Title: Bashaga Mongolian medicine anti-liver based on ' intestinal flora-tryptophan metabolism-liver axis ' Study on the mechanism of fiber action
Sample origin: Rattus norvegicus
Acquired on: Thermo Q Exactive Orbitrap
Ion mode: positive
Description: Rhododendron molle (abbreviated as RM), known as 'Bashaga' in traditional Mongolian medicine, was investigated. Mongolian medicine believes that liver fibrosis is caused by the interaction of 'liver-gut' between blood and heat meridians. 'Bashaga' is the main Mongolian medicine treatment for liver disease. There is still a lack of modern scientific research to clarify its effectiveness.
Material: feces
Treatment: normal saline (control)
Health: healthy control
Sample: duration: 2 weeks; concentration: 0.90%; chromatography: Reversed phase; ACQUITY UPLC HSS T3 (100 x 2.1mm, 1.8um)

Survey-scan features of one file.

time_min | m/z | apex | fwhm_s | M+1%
8.88 | 177.128 | 7.5e5 | 11 | -
8.88 | 121.102 | 7.1e5 | 11 | -
8.88 | 193.159 | 6.9e5 | 15 | -
8.88 | 498.322 | 6.9e5 | 9 | -
8.88 | 173.133 | 6.8e5 | 11 | -
8.88 | 349.235 | 6.0e5 | 11 | -
8.88 | 147.117 | 5.9e5 | 11 | -
8.88 | 159.117 | 5.8e5 | 11 | -
8.88 | 161.133 | 5.8e5 | 11 | -
8.88 | 227.201 | 5.5e5 | 11 | -
8.88 | 396.204 | 5.4e5 | 9 | -
8.88 | 109.102 | 4.4e5 | 13 | -
8.88 | 217.159 | 4.2e5 | 11 | -
8.88 | 423.327 | 4.1e5 | 22 | -
8.88 | 191.143 | 3.9e5 | 9 | -
8.88 | 503.335 | 3.4e5 | 13 | -
8.88 | 515.371 | 3.2e5 | 13 | -
8.88 | 179.143 | 2.8e5 | 9 | -
8.88 | 131.086 | 2.7e5 | 9 | -
8.88 | 125.096 | 2.5e5 | 15 | -
8.88 | 381.315 | 2.5e5 | 17 | -
8.88 | 107.086 | 2.4e5 | 6 | -
8.88 | 456.317 | 2.2e5 | 11 | -
8.88 | 485.325 | 2.2e5 | 28 | -
8.88 | 409.383 | 1.8e5 | 59 | -
8.88 | 217.980 | 1.6e5 | 24 | -
8.88 | 514.322 | 1.5e5 | 26 | -
8.91 | 245.190 | 1.7e6 | 9 | -
8.91 | 556.406 | 1.6e6 | 11 | 29
8.91 | 203.180 | 1.5e6 | 11 | -
8.91 | 175.148 | 1.3e6 | 11 | -
8.91 | 219.175 | 1.2e6 | 13 | -
8.91 | 313.253 | 1.2e6 | 9 | -
8.91 | 259.206 | 1.1e6 | 9 | -
8.91 | 217.195 | 9.2e5 | 11 | -
8.91 | 573.408 | 8.7e5 | 9 | 63
8.91 | 468.384 | 8.4e5 | 9 | -
8.91 | 133.101 | 7.8e5 | 11 | -
8.91 | 327.268 | 7.3e5 | 6 | -
8.91 | 215.180 | 7.1e5 | 11 | -
8.91 | 112.520 | 7.1e5 | 74 | -
8.91 | 201.164 | 6.7e5 | 11 | -
8.91 | 207.175 | 6.2e5 | 13 | -
8.91 | 531.367 | 6.2e5 | 13 | -
8.91 | 205.159 | 5.8e5 | 9 | -
8.91 | 233.190 | 5.7e5 | 11 | -
8.91 | 349.274 | 5.5e5 | 13 | -
8.91 | 145.101 | 4.3e5 | 13 | -
8.91 | 397.347 | 4.1e5 | 13 | -
8.91 | 187.149 | 4.0e5 | 15 | -
8.91 | 119.086 | 4.0e5 | 11 | -
8.91 | 271.206 | 3.3e5 | 9 | -
8.91 | 332.267 | 3.2e5 | 6 | -
8.91 | 285.222 | 2.1e5 | 11 | -
8.91 | 105.070 | 1.8e5 | 15 | -
8.95 | 551.395 | 1.8e6 | 9 | 53
8.95 | 457.293 | 1.7e6 | 9 | -
8.95 | 385.310 | 1.3e6 | 6 | -
8.95 | 465.298 | 9.5e5 | 9 | -
8.95 | 497.361 | 8.4e5 | 11 | -
8.95 | 675.540 | 8.2e5 | 9 | -
8.95 | 417.300 | 7.6e5 | 6 | -
8.95 | 833.479 | 4.9e5 | 19 | 52
8.95 | 229.195 | 4.9e5 | 9 | -
8.95 | 339.269 | 4.9e5 | 9 | -
8.95 | 345.278 | 4.2e5 | 9 | -
8.95 | 375.290 | 3.9e5 | 19 | -
8.95 | 407.294 | 3.2e5 | 9 | -
8.95 | 517.334 | 3.1e5 | 13 | -
8.95 | 381.352 | 2.8e5 | 13 | -
8.95 | 425.306 | 2.6e5 | 37 | -
8.95 | 491.374 | 2.5e5 | 41 | -
8.95 | 198.017 | 2.5e5 | 148 | -
8.95 | 521.325 | 2.5e5 | 24 | -
8.95 | 558.385 | 2.4e5 | 37 | -
8.95 | 446.766 | 2.0e5 | 33 | -
8.95 | 659.354 | 2.0e5 | 17 | -
8.95 | 182.022 | 1.8e5 | 61 | -
8.98 | 529.383 | 2.2e6 | 6 | -
8.98 | 405.300 | 6.9e5 | 17 | -
8.98 | 405.352 | 4.5e5 | 11 | -
8.98 | 532.365 | 4.1e5 | 9 | -
8.98 | 539.335 | 1.5e5 | 35 | -
8.98 | 422.275 | 1.2e5 | 17 | -
9.02 | 607.455 | 7.9e5 | 7 | -
9.02 | 509.848 | 6.9e5 | 9 | -
9.02 | 593.332 | 5.7e5 | 9 | -
9.02 | 498.856 | 3.9e5 | 9 | -
9.02 | 108.518 | 3.2e5 | 113 | -
9.02 | 130.164 | 2.6e5 | 102 | -
9.02 | 495.308 | 1.8e5 | 19 | -
9.06 | 393.300 | 2.1e6 | 9 | -
9.06 | 389.269 | 1.3e6 | 9 | -
9.06 | 476.843 | 7.2e5 | 9 | -
9.06 | 200.245 | 5.6e5 | 37 | -
9.06 | 473.309 | 5.5e5 | 9 | -
9.06 | 529.335 | 5.5e5 | 11 | -
9.06 | 499.324 | 4.9e5 | 15 | -
9.06 | 327.290 | 3.9e5 | 9 | -
9.06 | 281.211 | 3.3e5 | 13 | -
